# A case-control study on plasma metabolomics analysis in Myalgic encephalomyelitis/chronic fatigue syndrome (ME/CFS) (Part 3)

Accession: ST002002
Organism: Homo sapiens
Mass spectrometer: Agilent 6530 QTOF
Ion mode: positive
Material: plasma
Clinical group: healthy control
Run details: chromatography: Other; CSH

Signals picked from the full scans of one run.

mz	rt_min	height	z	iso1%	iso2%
915.813	10.48	3.2e4	-	-	-
904.823	10.48	4.0e4	-	-	-
918.848	10.49	2.8e5	1	64	23
878.800	10.49	6.3e4	-	-	-
881.749	10.49	5.9e4	-	-	-
916.826	10.49	5.8e4	-	-	-
934.870	10.49	1.6e4	-	-	-
874.786	10.52	5.8e6	1	67	23
944.864	10.52	1.0e6	1	69	24
879.743	10.52	2.8e5	1	63	-
930.847	10.52	7.8e4	1	66	-
937.701	10.52	1.7e4	1	74	54
895.720	10.52	1.7e4	1	87	39
882.754	10.52	1.4e4	1	26	-
958.880	10.53	2.2e5	1	70	25
917.831	10.53	3.1e4	-	-	-
895.715	10.53	2.3e4	1	64	29
900.801	10.54	1.7e6	1	69	24
957.868	10.54	1.6e4	-	-	-
970.880	10.55	2.3e5	1	68	27
905.762	10.55	9.0e4	1	63	-
912.802	10.56	2.0e4	1	54	-
984.895	10.58	7.2e4	1	74	27
956.863	10.58	2.3e4	-	-	-
942.843	10.58	1.8e4	1	57	-
810.754	10.58	1.3e4	1	65	22
836.770	10.62	9.0e4	1	57	20
907.848	10.62	2.5e4	-	-	-
906.842	10.64	4.3e4	-	-	-
932.862	10.66	7.8e4	1	72	-
862.786	10.67	1.8e5	1	64	23
867.742	10.67	1.7e4	1	69	25
888.801	10.68	1.1e5	1	72	28
227.206	10.73	6.6e4	1	18	-
211.193	10.73	2.1e5	1	13	35
241.221	10.73	2.5e4	-	-	-
439.213	10.73	1.9e4	1	19	-
253.239	10.73	1.5e4	-	-	-
893.760	10.73	1.2e4	-	-	-
952.832	10.74	2.5e4	-	-	-
915.817	10.74	1.3e4	-	-	-
425.197	10.75	2.1e4	1	22	-
225.208	10.76	2.1e5	1	14	-
239.224	10.76	7.1e4	1	17	-
953.837	10.77	2.6e4	-	-	-
1010.912	10.78	2.7e4	1	78	37
996.897	10.78	5.4e4	1	63	30
931.781	10.79	2.1e4	-	-	-
954.839	10.80	1.4e4	-	-	-
908.857	10.80	1.2e4	-	-	-
927.829	10.82	1.9e5	1	36	-
921.881	10.84	2.1e5	-	-	-
824.782	10.84	1.3e5	1	59	19
855.754	10.84	7.4e4	1	61	21
935.894	10.84	4.5e4	1	37	-
894.860	10.84	3.3e4	1	59	22
892.839	10.84	1.7e4	1	55	-
853.808	10.85	8.3e4	1	16	-
923.012	10.85	1.6e4	-	-	-
906.854	10.87	4.2e4	-	-	-
876.812	10.88	5.6e6	1	66	24
850.797	10.88	1.8e6	1	61	20
946.892	10.88	9.2e5	1	68	25
920.877	10.88	3.1e5	-	-	-
881.769	10.88	2.6e5	1	58	-
960.908	10.88	1.8e5	1	68	27
934.891	10.88	7.7e4	-	-	-
932.874	10.88	7.6e4	1	67	-
922.884	10.88	7.0e4	1	26	6
918.855	10.88	5.1e4	1	57	-
917.841	10.88	3.0e4	-	-	-
897.744	10.88	1.7e4	1	70	37
939.729	10.88	1.7e4	1	70	60
883.775	10.90	5.2e4	-	-	-
902.824	10.91	1.9e6	1	69	25
369.354	10.91	8.6e5	1	28	4
668.641	10.91	3.4e5	1	53	14
972.903	10.91	2.8e5	1	68	25
391.286	10.91	8.8e4	1	26	5
929.838	10.91	8.0e4	1	51	-
1324.201	10.91	6.4e4	1	93	44
1019.963	10.91	3.5e4	1	69	31
958.891	10.91	2.4e4	1	65	-
673.595	10.92	2.7e4	1	43	12
907.776	10.93	9.9e4	1	65	26
986.917	10.95	6.5e4	1	74	28
944.866	10.96	2.1e4	1	49	-
862.787	10.96	1.7e4	-	-	-
838.786	10.96	1.4e4	1	60	23
998.909	10.98	1.3e4	1	70	-
934.877	11.02	3.7e4	-	-	-
875.790	11.02	2.1e4	-	-	-
864.800	11.02	8.2e4	1	61	20
872.840	11.03	1.8e4	-	-	-
868.824	11.04	1.8e4	-	-	-
869.832	11.06	3.5e5	1	64	20
939.909	11.06	1.6e5	1	64	25
890.815	11.06	1.0e5	1	66	26
953.925	11.06	8.0e4	1	68	26
874.788	11.06	3.4e4	-	-	-
925.893	11.06	2.1e4	1	66	27
911.875	11.06	1.8e4	-	-	-
896.838	11.07	2.4e4	1	68	26
852.799	11.15	2.3e4	-	-	-
964.917	11.23	2.6e4	-	-	-
923.883	11.23	1.7e4	1	36	-
936.890	11.24	1.5e4	1	59	-
921.868	11.24	1.4e4	-	-	-
878.818	11.26	7.7e5	1	61	21
948.895	11.26	2.2e5	1	69	25
962.910	11.26	1.0e5	1	69	-
852.802	11.26	6.3e4	1	62	21
930.848	11.26	4.2e4	-	-	-
934.877	11.26	3.2e4	1	59	-
922.879	11.26	2.7e4	-	-	-
904.834	11.27	6.7e5	1	68	25
974.911	11.27	1.8e5	1	72	27
931.848	11.27	5.2e4	1	54	21
883.774	11.27	5.1e4	1	61	21
909.791	11.27	4.5e4	1	69	24
920.862	11.27	2.4e4	-	-	-
988.926	11.27	8.0e4	1	67	26
946.877	11.27	1.9e4	1	67	-
367.333	11.37	2.9e4	1	28	-
722.680	11.38	3.4e4	1	59	17
806.774	11.38	1.5e4	1	61	-
369.350	11.38	1.4e4	-	-	-
792.757	11.38	1.4e4	1	60	21
892.832	11.41	1.9e4	1	65	31
439.212	11.50	2.5e4	-	-	-
425.196	11.56	3.0e4	1	17	-
122.057	11.59	1.3e4	-	-	-
932.862	11.61	1.5e4	-	-	-
880.831	11.61	1.5e4	1	63	20
906.847	11.61	6.5e4	1	66	27
976.924	11.61	3.3e4	1	68	24
990.939	11.61	2.2e4	1	65	29
933.864	11.61	1.4e4	-	-	-
707.668	11.73	1.7e4	1	57	18
1436.310	11.74	1.5e5	1	116	64
1076.012	11.74	1.2e5	1	84	36
729.651	11.74	9.5e4	1	56	18
391.283	11.74	8.9e4	1	26	6
205.085	11.74	6.6e4	1	17	-
752.712	11.75	1.4e4	-	-	-
369.350	11.76	1.8e6	1	28	4
724.695	11.76	1.5e6	1	55	15
149.023	11.76	4.9e4	-	-	-
280.162	11.76	3.1e4	1	16	-
301.141	11.78	1.9e4	-	-	-
794.773	11.79	4.2e4	1	60	19
751.706	11.79	2.2e4	-	-	-
780.757	11.79	1.7e4	-	-	-
808.789	11.80	4.5e4	1	60	17
766.742	11.80	1.5e4	1	72	26
750.558	11.90	2.1e4	1	62	-
122.056	11.98	1.4e4	-	-	-
493.407	12.12	1.3e4	-	-	-
369.351	12.31	4.1e5	1	32	5
1115.079	12.31	3.3e5	1	89	37
1027.975	12.31	2.6e5	1	76	32
1045.001	12.31	1.2e5	1	81	32
1129.094	12.31	1.1e5	1	83	36
659.632	12.31	8.4e4	1	51	14
1101.063	12.31	3.2e4	1	74	36
1072.011	12.31	2.4e4	1	95	41
1049.958	12.31	2.2e4	1	84	31
1087.044	12.31	1.9e4	1	74	34
478.388	12.32	1.7e5	1	31	-
366.263	12.32	1.2e5	1	24	-
121.120	12.41	2.0e4	-	-	-
380.278	12.44	2.1e4	-	-	-
253.239	12.45	2.3e4	-	-	-
492.403	12.56	3.6e4	-	-	-
522.879	12.63	2.5e4	1	34	11
130.159	12.64	5.2e5	1	11	-
211.193	12.64	4.2e5	1	13	36
225.208	12.64	3.6e5	1	15	34
132.138	12.64	1.8e5	1	11	1
563.943	12.64	1.5e5	1	40	15
239.224	12.64	1.1e5	1	16	37
549.927	12.64	3.9e4	1	37	15
561.948	12.64	2.7e4	1	40	-
197.176	12.64	1.8e4	-	-	-
546.917	12.64	1.3e4	-	-	-
129.102	12.64	5.6e4	-	-	-
550.627	12.64	2.6e4	1	52	9
139.123	12.64	1.5e4	-	-	-
228.104	12.64	1.5e4	-	-	-
125.107	12.65	1.6e4	1	14	-
160.180	12.67	4.5e4	-	-	-
425.196	12.69	6.5e4	1	15	-
439.212	12.69	4.7e4	1	17	-
122.062	12.77	1.2e4	-	-	-
122.062	12.96	1.4e4	-	-	-
122.063	13.30	1.5e4	-	-	-
122.069	13.32	1.3e4	-	-	-
122.061	13.57	1.4e4	-	-	-
122.068	13.61	1.5e4	-	-	-
122.064	13.65	1.4e4	-	-	-
